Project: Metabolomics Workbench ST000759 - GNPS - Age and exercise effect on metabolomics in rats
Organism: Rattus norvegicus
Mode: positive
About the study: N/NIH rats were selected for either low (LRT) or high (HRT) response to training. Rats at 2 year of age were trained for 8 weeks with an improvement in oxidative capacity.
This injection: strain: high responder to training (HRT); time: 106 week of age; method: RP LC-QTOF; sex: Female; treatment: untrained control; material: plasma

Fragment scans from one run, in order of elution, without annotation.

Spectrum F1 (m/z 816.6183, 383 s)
184.073 = 13
758.565 = 100
816.608 = 29

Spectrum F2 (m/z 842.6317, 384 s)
184.073 = 11
784.581 = 100
842.630 = 25

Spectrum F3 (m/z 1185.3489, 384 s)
597.474 = 3
623.488 = 2
721.470 = 3
747.498 = 4
758.570 = 6
780.549 = 30
781.553 = 6
782.554 = 4
783.557 = 3
784.573 = 3
784.601 = 5
785.588 = 2
804.531 = 7
805.550 = 3
806.562 = 47
807.557 = 6
808.564 = 3
808.596 = 2
820.567 = 3
830.563 = 7
831.569 = 4
1185.335 = 100

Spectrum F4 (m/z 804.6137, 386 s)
184.073 = 32
413.266 = 6
414.267 = 5
599.503 = 5
621.480 = 72
717.574 = 3
745.471 = 80
746.567 = 100
782.570 = 15
783.567 = 11
784.584 = 8
785.584 = 4

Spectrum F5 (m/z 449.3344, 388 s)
59.063 = 44
241.056 = 3
350.350 = 2
449.334 = 100

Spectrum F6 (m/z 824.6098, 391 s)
184.073 = 16
185.076 = 1
765.461 = 1
766.570 = 29
809.580 = 1
818.563 = 3
824.608 = 100

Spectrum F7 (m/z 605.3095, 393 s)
117.010 = 6
285.244 = 1
286.245 = 2
343.141 = 1
429.372 = 13
445.373 = 2
575.303 = 32
605.310 = 100

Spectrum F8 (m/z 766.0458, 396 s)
184.073 = 66
341.306 = 7
478.325 = 5
479.340 = 4
526.324 = 5
574.464 = 3
575.476 = 3
579.528 = 8
579.545 = 4
580.538 = 60
581.537 = 9
625.516 = 100
698.473 = 6
706.489 = 3
734.560 = 6
735.573 = 11
736.592 = 3
756.536 = 8
757.550 = 8
758.569 = 8
759.568 = 7
766.043 = 53

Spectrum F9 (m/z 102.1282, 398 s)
58.067 = 3
60.047 = 48
60.084 = 33
102.128 = 100

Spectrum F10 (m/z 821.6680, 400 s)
184.072 = 52
185.075 = 8
638.515 = 4
734.563 = 100
760.579 = 3
762.507 = 8
762.587 = 11
763.589 = 49
782.564 = 6
783.561 = 8
784.569 = 4

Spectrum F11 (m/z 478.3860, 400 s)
88.114 = 100
478.387 = 88

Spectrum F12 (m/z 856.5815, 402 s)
651.528 = 1
673.512 = 14
797.503 = 17
856.577 = 100

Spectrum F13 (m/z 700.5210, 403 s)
263.230 = 1
266.282 = 2
279.267 = 2
337.272 = 44
364.260 = 17
427.309 = 3
460.274 = 5
537.489 = 3
551.505 = 2
559.507 = 14
700.525 = 100

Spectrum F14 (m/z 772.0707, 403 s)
146.982 = 4
184.072 = 51
185.076 = 4
504.336 = 4
577.506 = 5
599.497 = 6
600.494 = 7
723.484 = 17
724.492 = 11
760.580 = 100
761.586 = 97
772.073 = 33

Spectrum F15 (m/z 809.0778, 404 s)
146.983 = 3
184.072 = 100
599.496 = 4
600.494 = 4
625.513 = 4
673.506 = 10
674.509 = 5
674.523 = 3
723.480 = 5
724.484 = 5
749.507 = 6
760.582 = 56
761.583 = 46
782.561 = 53
783.566 = 44
797.500 = 6
797.525 = 4
798.514 = 6
809.076 = 28

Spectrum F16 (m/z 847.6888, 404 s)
184.073 = 13
760.576 = 100
847.683 = 5

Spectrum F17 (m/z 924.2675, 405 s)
184.073 = 2
207.028 = 3
221.085 = 8
223.055 = 5
267.005 = 4
281.048 = 7
297.077 = 3
341.006 = 5
341.023 = 3
355.070 = 29
371.100 = 21
429.083 = 20
429.112 = 4
445.117 = 18
503.114 = 4
834.608 = 2
836.571 = 2
836.608 = 15
837.599 = 6
889.198 = 2
889.228 = 7
924.258 = 100

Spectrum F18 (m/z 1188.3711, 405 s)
184.072 = 7
723.486 = 9
724.500 = 4
760.573 = 58
760.616 = 4
761.574 = 5
782.565 = 83
783.579 = 11
797.499 = 9
832.565 = 4
834.596 = 50
856.569 = 60
856.630 = 5
857.592 = 7
1188.368 = 100

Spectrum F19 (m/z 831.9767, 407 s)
184.072 = 36
185.076 = 3
649.513 = 3
810.593 = 76
811.598 = 100
812.600 = 45

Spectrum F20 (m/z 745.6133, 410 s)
184.073 = 28
603.530 = 2
604.532 = 25
745.615 = 100

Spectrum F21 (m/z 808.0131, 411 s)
184.072 = 43
185.075 = 6
786.594 = 65
787.602 = 100
788.600 = 50

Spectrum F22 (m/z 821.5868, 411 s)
184.072 = 40
185.076 = 5
649.513 = 17
773.510 = 16
786.605 = 6
787.584 = 5
788.614 = 7
808.574 = 7
809.582 = 4
810.595 = 100
811.571 = 4
811.614 = 4
812.625 = 3

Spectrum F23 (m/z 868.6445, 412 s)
184.073 = 10
810.595 = 100
868.648 = 23

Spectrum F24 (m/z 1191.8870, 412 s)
184.073 = 9
786.597 = 100
787.601 = 56
788.600 = 3
808.578 = 7
809.579 = 10
810.597 = 58
811.597 = 27
1191.885 = 10

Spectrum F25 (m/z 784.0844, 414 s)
125.001 = 4
184.073 = 100
185.077 = 10
780.537 = 5

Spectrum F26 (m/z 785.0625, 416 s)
124.997 = 4
184.073 = 100
185.074 = 6
724.501 = 3
760.577 = 11
761.569 = 3
782.552 = 16
783.549 = 4
785.056 = 5

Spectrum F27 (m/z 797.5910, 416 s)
184.072 = 36
625.512 = 9
628.533 = 4
749.503 = 13
786.594 = 100

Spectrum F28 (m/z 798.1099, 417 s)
184.073 = 33
502.329 = 3
625.511 = 12
626.515 = 9
749.503 = 16
750.505 = 12
786.595 = 100
787.597 = 94

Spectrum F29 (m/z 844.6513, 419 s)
184.073 = 11
786.596 = 100
844.649 = 21

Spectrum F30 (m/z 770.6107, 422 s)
184.073 = 44
629.544 = 100

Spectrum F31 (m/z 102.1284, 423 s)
58.069 = 2
60.048 = 40
60.084 = 35
74.099 = 2
102.129 = 100

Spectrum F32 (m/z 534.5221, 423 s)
252.267 = 12
264.268 = 95
282.278 = 18
504.512 = 5
516.511 = 16
534.521 = 100

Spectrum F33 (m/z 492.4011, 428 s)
100.114 = 5
102.129 = 100
175.107 = 4
251.045 = 8
307.107 = 7
363.171 = 24
391.280 = 10
419.230 = 12
475.294 = 22
492.405 = 45

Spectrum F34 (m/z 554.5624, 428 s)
253.273 = 4
264.269 = 23
265.272 = 39
266.275 = 21
282.278 = 3
283.283 = 6
284.286 = 3
518.518 = 11
534.521 = 4
536.530 = 100

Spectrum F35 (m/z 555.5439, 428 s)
253.274 = 3
264.270 = 11
265.272 = 26
266.275 = 20
267.279 = 6
283.283 = 4
284.285 = 3
519.523 = 9
535.517 = 3
535.535 = 5
537.532 = 100
555.542 = 22

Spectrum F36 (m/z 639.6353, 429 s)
88.113 = 31
264.268 = 5
282.284 = 1
510.273 = 2
516.510 = 1
534.522 = 15
552.533 = 8
622.315 = 2
622.418 = 3
639.634 = 100

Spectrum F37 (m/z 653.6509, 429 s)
101.111 = 4
102.129 = 53
253.267 = 4
264.268 = 33
265.270 = 13
266.277 = 12
282.284 = 5
283.281 = 3
284.283 = 4
516.506 = 3
516.522 = 3
517.537 = 6
518.501 = 4
518.524 = 7
518.535 = 3
534.518 = 60
535.529 = 28
536.528 = 84
552.529 = 30
553.537 = 15
554.545 = 32
653.648 = 100

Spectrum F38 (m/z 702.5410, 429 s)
184.071 = 1
279.268 = 2
311.257 = 5
313.272 = 10
339.289 = 32
364.257 = 15
390.278 = 8
392.293 = 3
436.281 = 2
462.295 = 3
561.523 = 14
684.533 = 3
702.538 = 100

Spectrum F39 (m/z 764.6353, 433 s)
125.000 = 4
184.073 = 100
185.076 = 46
186.078 = 21
579.529 = 5
762.160 = 7

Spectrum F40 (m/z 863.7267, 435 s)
184.073 = 39
185.076 = 4
579.529 = 9
720.556 = 5
762.596 = 100
763.591 = 4
764.595 = 6

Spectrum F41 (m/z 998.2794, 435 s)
221.073 = 1
221.083 = 1
223.064 = 3
281.048 = 5
297.087 = 1
341.016 = 7
355.067 = 15
371.101 = 19
429.083 = 13
445.113 = 12
445.158 = 2
489.041 = 1
503.101 = 7
519.133 = 1
741.189 = 1
963.222 = 6
963.254 = 5
981.560 = 2
998.280 = 100

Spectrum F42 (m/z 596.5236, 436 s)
225.222 = 5
263.234 = 6
277.181 = 4
297.244 = 4
299.258 = 69
311.260 = 7
325.271 = 4
337.270 = 62
339.289 = 8
463.402 = 3
519.477 = 34
529.464 = 4
547.466 = 22
561.482 = 100
579.498 = 31
596.521 = 97

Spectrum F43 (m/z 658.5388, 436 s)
201.163 = 4
267.210 = 7
285.221 = 10
337.272 = 14
339.288 = 92
359.256 = 13
623.497 = 31
641.508 = 42
658.535 = 100

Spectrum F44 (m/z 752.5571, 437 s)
203.179 = 1
269.225 = 1
294.316 = 1
307.299 = 1
361.272 = 31
392.291 = 20
484.279 = 3
611.536 = 11
734.540 = 2
752.553 = 100

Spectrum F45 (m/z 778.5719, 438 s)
294.314 = 1
361.273 = 1
387.287 = 31
392.290 = 14
418.308 = 1
510.294 = 2
637.550 = 14
760.554 = 1
778.573 = 100

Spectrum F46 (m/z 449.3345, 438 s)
59.064 = 81
350.357 = 7
449.339 = 100

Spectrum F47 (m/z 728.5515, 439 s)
294.314 = 1
307.300 = 2
337.272 = 41
339.284 = 1
392.289 = 22
425.310 = 1
425.810 = 2
426.314 = 2
460.277 = 3
587.534 = 12
710.539 = 2
728.554 = 100

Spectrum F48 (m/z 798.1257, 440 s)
146.982 = 6
184.073 = 61
185.077 = 6
579.529 = 6
601.509 = 7
602.507 = 5
624.570 = 6
627.526 = 12
725.501 = 17
726.512 = 9
748.549 = 7
751.514 = 14
752.509 = 6
752.538 = 6
762.593 = 30
774.566 = 6
784.576 = 100
785.579 = 66
785.639 = 16
788.610 = 38
789.613 = 17
790.622 = 13

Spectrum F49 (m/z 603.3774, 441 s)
59.065 = 7
223.052 = 56
264.259 = 61
264.278 = 77
265.266 = 100
585.562 = 46
586.434 = 23

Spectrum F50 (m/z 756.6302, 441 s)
184.074 = 11
236.233 = 4
264.267 = 25
282.275 = 3
546.557 = 3
558.557 = 14
576.568 = 47
594.574 = 4
613.557 = 5
614.551 = 11
615.556 = 100
738.618 = 97
739.560 = 5

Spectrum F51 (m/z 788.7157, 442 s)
86.098 = 4
125.000 = 9
184.073 = 100
184.962 = 5
524.369 = 7
605.548 = 3
786.096 = 18

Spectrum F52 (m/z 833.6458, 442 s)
650.517 = 1
650.581 = 12
774.573 = 20
833.643 = 100

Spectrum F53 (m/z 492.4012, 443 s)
60.084 = 3
100.112 = 4
101.112 = 5
102.128 = 100
251.053 = 7
307.103 = 6
363.173 = 15
419.232 = 11
475.293 = 19
475.312 = 5
492.399 = 77

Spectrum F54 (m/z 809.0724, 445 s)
146.982 = 4
184.073 = 24
262.252 = 13
264.268 = 29
280.256 = 3
598.605 = 4
603.531 = 6
610.584 = 12
610.610 = 4
625.514 = 25
625.564 = 4
628.596 = 47
646.612 = 3
748.549 = 5
749.508 = 23
750.513 = 6
774.572 = 6
784.582 = 20
785.590 = 5
788.614 = 6
790.653 = 100
807.572 = 5

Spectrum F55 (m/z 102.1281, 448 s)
58.068 = 2
60.048 = 48
60.084 = 41
74.099 = 2
102.129 = 100

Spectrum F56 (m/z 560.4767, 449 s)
100.117 = 22
170.128 = 86
231.982 = 100
241.226 = 45
543.426 = 85

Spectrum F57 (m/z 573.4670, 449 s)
59.064 = 22
205.083 = 3
299.256 = 3
300.264 = 5
313.270 = 2
314.276 = 1
384.316 = 3
538.482 = 11
556.422 = 3
573.463 = 100

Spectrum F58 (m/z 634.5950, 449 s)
203.178 = 4
269.227 = 7
287.237 = 11
313.273 = 100
361.272 = 15
599.500 = 15
617.509 = 31

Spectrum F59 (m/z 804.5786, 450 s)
184.072 = 34
359.256 = 5
392.291 = 9
413.265 = 100
413.301 = 21
414.268 = 100
621.481 = 34
663.574 = 12
745.447 = 5
745.477 = 29
746.597 = 12
786.580 = 9
802.074 = 6

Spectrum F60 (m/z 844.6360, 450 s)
184.072 = 11
664.617 = 19
682.628 = 40
785.538 = 8
786.595 = 100
844.642 = 83
